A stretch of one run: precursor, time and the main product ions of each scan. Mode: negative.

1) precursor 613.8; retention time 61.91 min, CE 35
179.2  0.26, 265.8  0.20, 285.2  0.16, 316.4  0.13, 372.3  0.13, 435.0  0.15, 450.6  0.36, 451.4  0.51, 499.3  0.22, 505.4  0.18, 522.7  0.33, 524.4  0.13, 547.7  0.13, 551.2  0.16, 554.2  0.28, 567.1  0.69, 569.0  0.25, 570.3  0.26, 578.2  0.19, 595.0  0.48, 596.5  1.00, 598.6  0.24

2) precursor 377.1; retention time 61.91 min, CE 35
112.8  0.07, 119.0  0.09, 161.0  0.64, 179.0  1.00, 221.2  0.21, 250.2  0.08, 262.5  0.13, 277.3  0.07, 281.3  0.11, 289.3  0.10, 292.8  0.07, 315.3  0.09, 316.6  0.10, 323.3  0.08, 331.1  0.51, 333.2  0.18, 334.5  0.19, 340.6  0.13, 341.2  0.61, 358.2  0.19, 359.4  0.58, 362.3  0.07

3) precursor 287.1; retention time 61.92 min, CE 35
95.0  0.15, 100.9  0.20, 119.1  0.12, 124.9  0.71, 142.9  0.23, 150.9  0.10, 161.0  0.24, 166.9  0.18, 179.0  0.39, 184.9  0.10, 191.2  0.19, 207.1  0.11, 209.0  0.11, 227.0  0.23, 241.3  0.31, 243.0  0.43, 245.2  0.15, 257.2  0.14, 259.4  0.10, 268.2  0.18, 269.2  1.00, 272.1  0.11

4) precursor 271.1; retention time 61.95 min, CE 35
92.9  0.03, 106.9  0.04, 119.0  0.02, 124.9  0.03, 150.9  1.00, 165.0  0.04, 177.0  0.23, 227.2  0.04, 253.2  0.05

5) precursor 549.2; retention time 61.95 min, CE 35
205.2  0.03, 319.1  0.02, 341.0  0.04, 387.4  0.04, 444.4  0.03, 491.1  0.04, 496.1  0.02, 503.3  1.00, 505.1  0.06, 511.3  0.04, 513.2  0.04, 526.4  0.03, 531.7  0.03

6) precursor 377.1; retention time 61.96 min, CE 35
161.1  0.80, 179.0  1.00, 185.4  0.08, 214.8  0.20, 262.9  0.27, 271.1  0.09, 281.0  0.19, 287.1  0.09, 297.2  0.13, 301.2  0.12, 305.2  0.31, 309.0  0.09, 317.1  0.11, 323.1  0.14, 331.2  0.61, 333.3  0.35, 341.1  0.45, 349.3  0.08, 350.4  0.09, 358.2  0.31, 359.1  0.29, 360.1  0.08

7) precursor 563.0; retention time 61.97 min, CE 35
331.3  0.26, 338.3  0.21, 343.4  0.19, 347.0  0.29, 356.3  0.17, 368.4  0.44, 371.3  0.19, 376.0  0.45, 383.3  0.17, 393.2  0.26, 414.4  0.29, 431.5  0.18, 451.2  0.60, 469.8  0.23, 472.4  0.64, 482.7  0.23, 486.3  0.48, 489.1  1.00, 518.7  0.50, 527.3  0.28, 543.5  0.29, 545.5  0.46

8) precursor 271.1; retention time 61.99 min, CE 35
93.0  0.03, 107.0  0.03, 119.0  0.03, 125.0  0.03, 150.9  1.00, 165.0  0.04, 177.0  0.21, 227.2  0.04, 253.2  0.08

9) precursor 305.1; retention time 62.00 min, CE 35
97.0  0.15, 100.9  0.09, 112.9  0.21, 125.0  0.16, 126.9  0.16, 143.0  0.67, 153.1  0.11, 161.1  0.19, 166.9  0.10, 173.1  0.10, 179.0  0.18, 187.2  0.14, 197.1  0.13, 215.0  0.22, 229.2  0.08, 245.2  0.14, 259.0  0.17, 275.2  0.26, 277.0  0.10, 286.3  0.83, 287.3  1.00, 289.2  0.08

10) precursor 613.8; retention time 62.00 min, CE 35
271.1  0.15, 319.3  0.16, 342.3  0.37, 370.0  0.36, 451.3  0.39, 452.3  0.36, 493.0  0.32, 523.4  0.34, 525.2  0.19, 529.3  0.15, 542.3  0.20, 551.5  0.33, 555.1  0.32, 557.0  0.26, 565.0  0.25, 567.6  0.35, 569.6  0.45, 575.3  0.21, 577.5  0.41, 594.9  1.00, 595.9  0.67, 597.3  0.15

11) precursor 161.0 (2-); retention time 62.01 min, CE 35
58.9  0.08, 71.0  0.09, 72.9  0.09, 74.9  0.05, 80.9  0.02, 82.9  0.20, 84.9  0.02, 86.7  0.07, 88.9  0.10, 91.0  0.02, 96.9  0.08, 99.0  0.03, 100.9  0.47, 103.0  0.03, 113.0  1.00, 115.0  0.03, 117.0  0.06, 125.1  0.07, 131.0  0.37, 133.0  0.12, 143.0  0.28

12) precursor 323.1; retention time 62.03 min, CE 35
100.9  0.20, 112.9  0.26, 119.0  0.05, 125.0  0.09, 130.9  0.09, 143.0  0.27, 158.9  0.02, 160.9  1.00, 179.0  0.13, 197.0  0.02, 203.0  0.10, 215.0  0.03, 221.1  0.14, 233.1  0.68, 235.2  0.11, 251.1  0.04, 263.0  0.04, 275.2  0.04, 277.2  0.07, 279.2  0.08, 293.1  0.05, 305.1  0.48

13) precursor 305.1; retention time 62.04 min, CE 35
101.0  0.14, 112.9  0.21, 123.1  0.07, 125.0  0.14, 126.9  0.10, 143.0  0.60, 161.0  0.49, 179.1  0.08, 187.1  0.08, 197.2  0.31, 208.8  0.11, 215.0  0.25, 217.1  0.11, 231.1  0.08, 233.1  0.08, 245.2  0.14, 259.1  0.13, 261.1  0.27, 269.1  0.09, 275.1  0.20, 286.2  1.00, 287.2  0.75

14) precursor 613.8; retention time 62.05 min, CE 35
201.1  0.09, 229.1  0.13, 370.5  0.13, 381.2  0.09, 452.3  0.30, 473.1  0.11, 477.2  0.47, 478.4  0.15, 497.4  0.39, 515.5  0.20, 519.3  0.27, 524.2  0.29, 539.4  0.10, 540.7  0.13, 553.2  0.19, 555.5  0.14, 560.3  0.26, 567.3  0.78, 569.4  0.15, 585.9  0.13, 595.1  1.00, 596.2  0.35

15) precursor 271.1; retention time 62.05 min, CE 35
106.9  0.05, 108.0  0.03, 119.8  0.09, 151.0  1.00, 152.0  0.75, 165.0  0.03, 177.1  0.29, 178.1  0.17, 182.0  0.05, 184.1  0.03, 187.0  0.07, 210.1  0.05, 228.1  0.10, 241.2  0.02, 245.3  0.02, 251.0  0.07, 254.5  0.02, 256.0  0.05

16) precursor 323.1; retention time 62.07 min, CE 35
100.9  0.28, 113.0  0.33, 119.0  0.07, 125.0  0.06, 129.0  0.04, 131.0  0.03, 143.0  0.29, 159.1  0.04, 161.0  1.00, 167.1  0.04, 179.0  0.14, 203.1  0.15, 215.1  0.03, 221.1  0.16, 233.1  0.75, 235.1  0.06, 245.2  0.03, 275.0  0.07, 277.1  0.09, 279.2  0.05, 293.2  0.04, 305.2  0.60

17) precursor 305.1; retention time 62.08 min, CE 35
97.0  0.08, 112.9  0.08, 125.1  0.28, 127.1  0.10, 143.0  0.58, 155.0  0.08, 161.0  0.22, 166.9  0.07, 178.9  0.20, 185.1  0.09, 197.1  0.10, 203.1  0.07, 209.1  0.09, 215.1  0.19, 227.0  0.12, 245.2  0.08, 261.1  0.18, 263.2  0.06, 269.2  0.06, 275.1  0.17, 286.2  1.00, 287.1  0.84

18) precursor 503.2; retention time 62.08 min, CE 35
161.0  0.46, 179.0  0.37, 193.0  0.11, 221.2  0.21, 262.9  0.13, 280.9  0.15, 323.2  0.93, 341.3  0.38, 354.4  0.11, 393.3  0.21, 411.5  0.23, 412.7  0.12, 443.4  0.28, 455.8  0.25, 457.2  0.45, 459.2  0.63, 467.0  0.22, 472.7  0.12, 475.1  0.43, 483.3  0.11, 485.2  1.00, 486.3  0.59

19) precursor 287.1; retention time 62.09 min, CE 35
101.1  0.16, 113.0  0.31, 125.0  1.00, 141.1  0.11, 143.0  0.27, 161.0  0.49, 167.1  0.37, 173.1  0.11, 177.0  0.10, 179.0  0.48, 190.9  0.10, 197.1  0.19, 199.1  0.10, 225.2  0.13, 243.1  0.42, 245.2  0.17, 251.2  0.15, 258.9  0.12, 268.5  0.10, 269.3  0.79, 270.7  0.12, 272.3  0.10

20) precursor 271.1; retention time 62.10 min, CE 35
93.9  0.02, 106.8  0.03, 107.8  0.02, 119.1  0.07, 124.8  0.08, 126.1  0.04, 150.9  1.00, 151.9  0.76, 165.0  0.04, 166.1  0.04, 177.1  0.12, 178.0  0.23, 228.0  0.17, 235.1  0.02, 244.1  0.02, 253.2  0.09, 254.2  0.07

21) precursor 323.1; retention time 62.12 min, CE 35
100.8  0.15, 113.1  0.50, 118.9  0.11, 125.1  0.21, 131.1  0.22, 142.9  0.29, 154.9  0.07, 161.0  1.00, 179.1  0.24, 181.1  0.08, 194.3  0.04, 221.0  0.44, 233.1  0.47, 235.1  0.05, 257.3  0.05, 277.1  0.13, 305.1  0.23, 307.2  0.04

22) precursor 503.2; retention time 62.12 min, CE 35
161.1  1.00, 178.9  0.57, 221.2  0.65, 323.1  0.95, 341.1  0.97, 381.5  0.24, 383.4  0.39, 407.2  0.21, 423.4  0.21, 431.1  0.33, 435.0  0.24, 440.2  0.23, 441.5  0.26, 443.3  0.23, 454.2  0.27, 457.4  1.00, 459.2  0.64, 472.4  0.86, 473.4  0.39, 479.8  0.37, 484.8  0.68, 485.7  0.56

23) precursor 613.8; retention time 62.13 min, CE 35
233.4  0.42, 251.3  0.19, 283.0  0.20, 357.1  0.23, 409.6  0.17, 415.3  0.28, 449.3  0.14, 450.5  0.17, 478.4  0.20, 493.5  0.48, 507.6  0.15, 513.3  0.16, 542.4  0.21, 545.8  0.18, 553.5  0.70, 558.7  0.33, 567.1  1.00, 568.2  0.34, 569.9  0.48, 594.5  0.19, 595.2  0.31, 597.9  0.14

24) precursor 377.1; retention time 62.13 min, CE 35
161.0  0.77, 179.0  0.77, 185.2  0.08, 215.9  0.05, 220.9  0.15, 251.1  0.11, 257.1  0.05, 262.5  0.13, 281.0  0.30, 285.1  0.12, 287.1  0.06, 315.2  0.05, 330.1  0.06, 331.2  0.33, 332.1  0.10, 333.2  0.16, 340.5  0.05, 341.1  1.00, 342.3  0.10, 347.6  0.10, 358.1  0.11, 359.2  0.44

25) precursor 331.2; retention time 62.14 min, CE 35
173.0  0.02, 213.2  0.03, 231.2  0.02, 235.0  0.18, 235.8  0.04, 269.2  0.07, 271.3  0.35, 287.2  0.09, 293.4  0.02, 295.3  0.09, 311.1  0.06, 313.3  1.00, 315.3  0.02, 316.1  0.05

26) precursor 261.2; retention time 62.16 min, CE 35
243.1  1.00, 245.3  0.03

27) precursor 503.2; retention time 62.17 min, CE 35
161.1  0.33, 179.0  0.38, 257.1  0.12, 262.9  0.16, 281.1  0.16, 323.1  1.00, 341.0  0.17, 360.3  0.12, 405.2  0.12, 406.9  0.19, 414.8  0.15, 430.0  0.10, 431.5  0.14, 441.5  0.12, 444.2  0.10, 455.3  0.47, 457.2  0.40, 458.8  0.11, 472.5  0.24, 484.7  0.26, 485.4  0.51, 487.0  0.20

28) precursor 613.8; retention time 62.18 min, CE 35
243.4  0.44, 313.5  0.25, 345.0  0.18, 358.3  0.29, 360.5  0.39, 387.2  0.19, 391.0  0.18, 451.5  0.78, 487.2  0.32, 499.1  0.33, 508.5  0.40, 510.3  0.22, 545.1  0.83, 549.5  0.54, 558.0  0.35, 565.5  0.45, 568.8  0.77, 569.7  0.36, 570.7  0.21, 577.6  0.21, 595.1  1.00, 596.1  0.44

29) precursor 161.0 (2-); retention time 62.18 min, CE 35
58.9  0.06, 71.0  0.10, 73.0  0.10, 74.9  0.04, 81.0  0.04, 82.9  0.11, 84.9  0.07, 86.9  0.05, 89.0  0.18, 92.9  0.02, 96.8  0.12, 99.0  0.08, 100.9  0.60, 112.9  1.00, 116.9  0.03, 125.0  0.09, 129.1  0.03, 130.9  0.57, 132.4  0.02, 133.1  0.17, 143.0  0.26, 146.1  0.02

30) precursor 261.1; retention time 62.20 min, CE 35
243.2  1.00, 245.1  0.02

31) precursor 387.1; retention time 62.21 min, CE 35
161.1  0.03, 179.1  0.05, 255.4  0.02, 285.2  0.02, 296.3  0.04, 307.4  0.07, 322.9  0.02, 324.0  0.04, 325.3  0.02, 328.4  0.02, 329.3  0.02, 333.5  0.02, 340.6  0.23, 341.3  1.00, 343.1  0.09, 345.0  0.02, 351.2  0.17, 352.1  0.02, 357.1  0.02, 368.4  0.18, 369.3  0.33, 370.2  0.03

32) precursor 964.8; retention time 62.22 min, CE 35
383.7  0.08, 450.2  0.07, 694.4  0.07, 793.6  0.30, 831.5  0.32, 879.4  0.17, 905.4  1.00, 918.0  0.18, 920.6  0.30, 936.7  0.10

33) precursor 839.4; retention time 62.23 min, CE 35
363.2  0.03, 433.0  0.02, 479.4  0.03, 502.5  0.04, 504.6  0.04, 518.1  0.03, 646.1  0.05, 775.8  0.08, 778.1  0.04, 785.5  0.06, 793.5  1.00, 795.4  0.20, 801.4  0.03, 811.7  0.02, 820.9  0.06, 821.8  0.10

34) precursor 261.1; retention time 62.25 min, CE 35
243.2  1.00, 245.2  0.02

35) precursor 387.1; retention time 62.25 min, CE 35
262.5  0.03, 263.1  0.02, 291.0  0.04, 292.1  0.04, 307.4  0.02, 315.2  0.04, 319.2  0.03, 322.9  0.02, 331.8  0.02, 338.0  0.05, 341.2  1.00, 343.3  0.05, 350.6  0.03, 351.3  0.10, 356.4  0.03, 358.5  0.04, 368.3  0.07, 369.3  0.34, 370.3  0.03, 372.5  0.03

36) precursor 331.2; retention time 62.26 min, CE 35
185.2  0.04, 235.0  0.13, 236.0  0.02, 269.2  0.02, 271.2  0.42, 285.1  0.03, 287.0  0.04, 295.3  0.13, 297.3  0.03, 313.2  1.00, 314.0  0.02, 316.2  0.11

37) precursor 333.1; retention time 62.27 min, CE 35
139.1  0.03, 209.1  0.09, 221.1  0.07, 227.3  0.12, 237.1  0.08, 244.3  0.04, 245.3  0.13, 259.7  0.05, 271.3  0.09, 272.3  0.22, 273.2  0.04, 274.9  0.03, 280.0  0.06, 287.1  1.00, 289.3  0.12, 296.3  0.06, 297.2  0.04, 303.1  0.03, 305.2  0.07, 313.4  0.05, 314.3  0.20, 315.3  0.74

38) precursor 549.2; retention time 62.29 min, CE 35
367.4  0.02, 369.3  0.03, 484.8  0.03, 489.6  0.02, 503.4  1.00, 505.1  0.07, 507.3  0.03, 512.4  0.03, 517.6  0.02

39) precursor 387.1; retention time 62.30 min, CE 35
161.0  0.05, 179.2  0.05, 283.3  0.05, 291.2  0.04, 299.2  0.02, 307.4  0.06, 323.2  0.02, 325.1  0.03, 339.3  0.03, 341.2  1.00, 343.0  0.09, 345.5  0.04, 351.3  0.11, 351.9  0.02, 356.3  0.07, 357.3  0.03, 358.6  0.02, 367.2  0.02, 368.1  0.03, 369.3  0.46, 371.0  0.04, 372.2  0.08

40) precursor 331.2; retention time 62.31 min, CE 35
171.0  0.02, 185.1  0.04, 229.2  0.02, 235.0  0.21, 255.2  0.05, 269.3  0.05, 271.3  0.49, 285.1  0.07, 287.0  0.03, 295.2  0.10, 297.4  0.03, 311.1  0.04, 313.2  1.00, 314.1  0.03, 316.1  0.04, 317.0  0.02

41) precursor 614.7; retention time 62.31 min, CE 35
281.1  0.33, 342.2  0.40, 425.2  0.60, 433.2  0.27, 435.4  0.40, 437.4  0.29, 442.3  0.30, 445.2  0.30, 494.2  1.00, 502.7  0.46, 507.4  0.93, 519.2  0.53, 531.1  0.39, 559.4  0.39, 567.0  0.61, 569.0  0.30, 569.9  0.60, 571.5  0.65, 572.1  0.34, 586.4  0.83, 596.5  0.80, 597.4  0.56

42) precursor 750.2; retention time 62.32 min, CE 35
346.1  0.46, 359.2  0.16, 364.1  0.12, 398.2  0.25, 406.7  0.10, 478.2  0.13, 516.1  0.19, 525.2  0.11, 531.4  0.16, 547.4  0.16, 583.4  0.11, 587.7  0.14, 630.0  0.86, 648.0  0.15, 674.0  0.55, 699.3  0.09, 704.2  1.00, 706.1  0.42, 710.8  0.20, 714.2  0.12, 719.8  0.20, 731.9  0.19

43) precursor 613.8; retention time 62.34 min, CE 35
327.1  0.37, 329.0  0.28, 341.2  0.25, 360.1  0.23, 388.2  0.32, 400.3  0.23, 433.5  0.49, 449.7  0.72, 451.4  0.36, 452.3  0.95, 480.5  0.75, 497.2  0.40, 517.3  0.75, 525.1  0.23, 564.5  0.44, 567.5  0.79, 568.1  0.31, 569.4  0.28, 571.7  0.30, 591.3  0.94, 595.3  1.00, 596.5  0.37

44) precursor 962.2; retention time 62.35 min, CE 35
355.5  0.58, 669.5  0.89, 754.0  0.41, 780.3  1.00, 870.1  0.67, 905.7  0.41, 918.4  0.96, 934.1  0.55, 939.9  0.92, 944.3  0.79

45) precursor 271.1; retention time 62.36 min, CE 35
93.0  0.06, 107.0  0.06, 119.0  0.04, 125.0  0.04, 150.9  1.00, 165.0  0.05, 177.0  0.35, 209.2  0.06, 211.3  0.08, 215.1  0.02, 224.9  0.09, 225.6  0.02, 227.0  0.16, 243.3  0.03, 251.2  0.07, 253.1  0.44, 255.2  0.05

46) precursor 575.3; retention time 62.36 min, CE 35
193.2  0.03, 293.0  0.02, 344.4  0.02, 395.1  0.03, 459.3  0.06, 472.8  0.02, 478.5  0.03, 483.6  0.07, 485.1  0.11, 492.0  0.03, 513.3  0.18, 529.3  1.00, 531.2  0.15, 532.0  0.02, 539.3  0.04, 544.4  0.03, 557.3  0.15, 558.4  0.05

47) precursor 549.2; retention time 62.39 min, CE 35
387.7  0.03, 449.2  0.04, 469.0  0.02, 503.3  1.00, 505.2  0.12, 513.1  0.06, 530.6  0.04, 533.0  0.02

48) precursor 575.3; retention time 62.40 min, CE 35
253.1  0.02, 395.3  0.02, 413.2  0.04, 421.4  0.02, 483.1  0.03, 485.5  0.03, 513.6  0.06, 529.4  1.00, 531.4  0.10, 537.5  0.03, 539.5  0.06, 557.0  0.04, 557.6  0.09, 558.6  0.03

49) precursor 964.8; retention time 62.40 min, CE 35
590.0  0.20, 664.3  0.23, 784.1  0.32, 802.1  0.19, 830.5  1.00, 892.5  0.09, 902.4  0.24, 920.4  0.23

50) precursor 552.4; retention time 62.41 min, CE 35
220.1  0.11, 223.3  0.19, 253.1  0.13, 269.2  0.32, 324.4  0.14, 325.2  0.14, 341.0  0.13, 354.4  0.10, 387.1  0.27, 407.4  0.25, 413.2  0.23, 423.0  0.16, 448.6  0.68, 456.4  0.58, 480.4  0.14, 506.2  1.00, 508.2  0.85, 516.1  0.24, 516.9  0.41, 522.0  0.40, 534.3  0.25, 535.2  0.60

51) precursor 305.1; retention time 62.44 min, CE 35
100.9  0.12, 113.0  0.19, 125.0  0.13, 126.9  0.14, 131.0  0.08, 142.9  0.61, 152.9  0.07, 159.0  0.13, 160.9  0.21, 178.9  0.11, 197.1  0.09, 209.0  0.13, 215.0  0.33, 231.2  0.09, 245.1  0.21, 261.1  0.22, 268.4  0.08, 275.1  0.18, 277.2  0.17, 285.2  0.08, 286.2  1.00, 287.1  0.66

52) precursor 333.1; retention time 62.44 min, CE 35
110.9  0.10, 160.9  0.05, 163.4  0.06, 207.0  0.11, 227.0  0.10, 241.0  0.03, 245.2  0.42, 247.1  0.04, 255.3  0.03, 271.3  0.16, 272.2  0.05, 272.9  0.05, 287.1  1.00, 288.4  0.03, 289.2  0.22, 296.4  0.11, 297.2  0.09, 299.1  0.04, 305.3  0.03, 313.1  0.03, 314.4  0.46, 315.2  1.00

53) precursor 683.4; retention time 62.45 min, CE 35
341.0  0.03, 431.7  0.04, 439.2  0.02, 455.2  0.09, 503.5  1.00, 587.7  0.03, 636.9  0.05, 637.5  0.04, 639.4  0.06, 656.1  0.03, 665.0  0.05

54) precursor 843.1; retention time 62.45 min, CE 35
325.5  0.31, 341.3  0.13, 443.0  1.00, 452.4  0.10, 495.4  0.19, 501.6  0.31, 511.5  0.28, 589.5  0.28, 593.3  0.30, 619.8  0.39, 743.2  0.32, 745.0  0.26, 747.5  0.15, 780.9  0.22, 796.6  0.22, 798.2  0.62, 799.4  0.41, 800.2  0.31, 806.9  0.49, 810.9  0.11, 812.0  0.11, 825.6  0.24

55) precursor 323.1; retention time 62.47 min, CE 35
101.0  0.19, 112.9  0.29, 119.0  0.09, 125.0  0.07, 131.0  0.04, 143.0  0.28, 155.1  0.06, 159.1  0.04, 161.0  1.00, 167.0  0.05, 179.0  0.15, 203.0  0.11, 221.1  0.15, 233.0  0.95, 235.2  0.05, 262.9  0.03, 275.1  0.05, 277.2  0.13, 279.2  0.07, 287.2  0.03, 293.2  0.05, 305.1  0.53

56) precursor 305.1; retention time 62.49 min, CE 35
97.0  0.08, 98.9  0.05, 101.0  0.09, 112.8  0.13, 125.0  0.21, 126.9  0.09, 143.0  0.58, 157.1  0.05, 160.9  0.29, 167.0  0.10, 175.0  0.08, 179.0  0.18, 208.9  0.06, 215.0  0.15, 233.1  0.09, 239.2  0.05, 243.3  0.08, 245.1  0.05, 261.1  0.16, 275.1  0.26, 286.3  1.00, 287.2  0.48

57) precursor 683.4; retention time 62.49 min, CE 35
501.3  0.04, 503.5  1.00, 666.6  0.02

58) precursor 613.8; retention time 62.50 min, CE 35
269.0  0.27, 292.6  0.16, 310.4  0.29, 324.2  0.15, 334.2  0.13, 339.1  0.16, 433.0  0.20, 449.4  0.13, 452.2  0.15, 464.2  0.16, 489.4  0.34, 510.6  0.16, 526.2  0.24, 541.3  0.17, 567.4  0.25, 569.2  0.78, 573.0  0.14, 578.0  0.38, 593.3  0.47, 594.1  0.24, 595.2  1.00, 596.5  0.26

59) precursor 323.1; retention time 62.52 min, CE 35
100.9  0.25, 113.0  0.32, 119.0  0.06, 124.9  0.11, 131.0  0.04, 142.4  0.06, 143.0  0.20, 160.9  1.00, 167.1  0.04, 178.9  0.15, 185.1  0.04, 203.1  0.17, 215.1  0.05, 221.0  0.18, 233.1  0.91, 235.1  0.06, 263.1  0.05, 275.1  0.07, 277.1  0.05, 279.2  0.07, 293.2  0.06, 305.2  0.51

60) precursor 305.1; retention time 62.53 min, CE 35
97.0  0.09, 100.9  0.11, 113.0  0.31, 125.0  0.33, 127.1  0.17, 130.9  0.09, 133.2  0.10, 143.0  0.36, 155.1  0.07, 161.0  0.38, 166.9  0.09, 179.1  0.17, 215.0  0.27, 217.2  0.07, 227.1  0.09, 245.2  0.18, 261.1  0.43, 274.9  0.26, 277.2  0.15, 285.4  0.11, 286.2  1.00, 287.2  0.92

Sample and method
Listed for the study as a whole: food metagenome, blank sample
Instrument: LTQ-FT (Thermo Fisher Scientific)
Sample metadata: food: Honey; organism: food metagenome
Study: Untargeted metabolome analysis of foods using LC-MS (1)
